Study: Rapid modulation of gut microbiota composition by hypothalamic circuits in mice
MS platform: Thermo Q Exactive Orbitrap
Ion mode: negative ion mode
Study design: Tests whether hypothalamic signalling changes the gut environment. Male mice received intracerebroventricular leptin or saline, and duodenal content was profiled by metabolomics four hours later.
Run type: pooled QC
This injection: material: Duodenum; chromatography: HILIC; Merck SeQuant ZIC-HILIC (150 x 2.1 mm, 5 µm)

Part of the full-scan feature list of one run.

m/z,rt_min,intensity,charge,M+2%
144.104,5.30,3.7e4,-,-
514.317,5.36,5.0e5,-,-
163.062,5.36,2.3e5,-,-
183.057,5.36,5.5e4,-,-
138.861,5.36,4.8e4,-,-
139.016,5.36,3.0e4,-,-
132.869,5.41,6.5e5,-,-
447.134,5.41,5.9e4,-,-
277.998,5.41,4.3e4,-,-
311.168,5.41,4.2e4,-,-
162.840,5.41,3.4e4,-,-
91.007,5.47,5.5e5,-,-
145.015,5.47,5.1e5,-,-
185.057,5.47,5.0e4,-,-
180.034,5.47,3.7e4,-,-
168.982,5.52,1.5e5,-,-
131.036,5.52,1.1e5,-,-
707.317,5.52,5.8e4,-,-
193.018,5.63,5.4e4,-,-
245.078,5.63,3.9e4,-,-
79.954,5.63,2.6e4,-,-
514.601,5.68,6.4e4,-,-
159.079,5.68,2.2e4,-,-
514.325,5.73,7.1e5,1,-
515.319,5.73,2.8e5,-,-
514.347,5.73,1.4e5,-,-
128.574,5.79,5.0e5,-,-
128.825,5.79,1.3e5,-,-
271.128,5.79,8.4e4,-,-
71.795,5.79,3.4e4,-,-
480.276,5.79,3.3e4,-,-
473.146,5.84,2.1e5,-,-
408.091,5.84,9.0e4,-,-
496.271,5.84,5.3e4,-,-
453.285,5.84,3.9e4,-,-
91.027,5.90,1.6e5,-,-
91.991,5.90,1.2e5,-,-
189.005,5.90,9.5e4,-,-
91.017,5.90,3.3e4,-,-
185.094,5.90,2.2e4,-,-
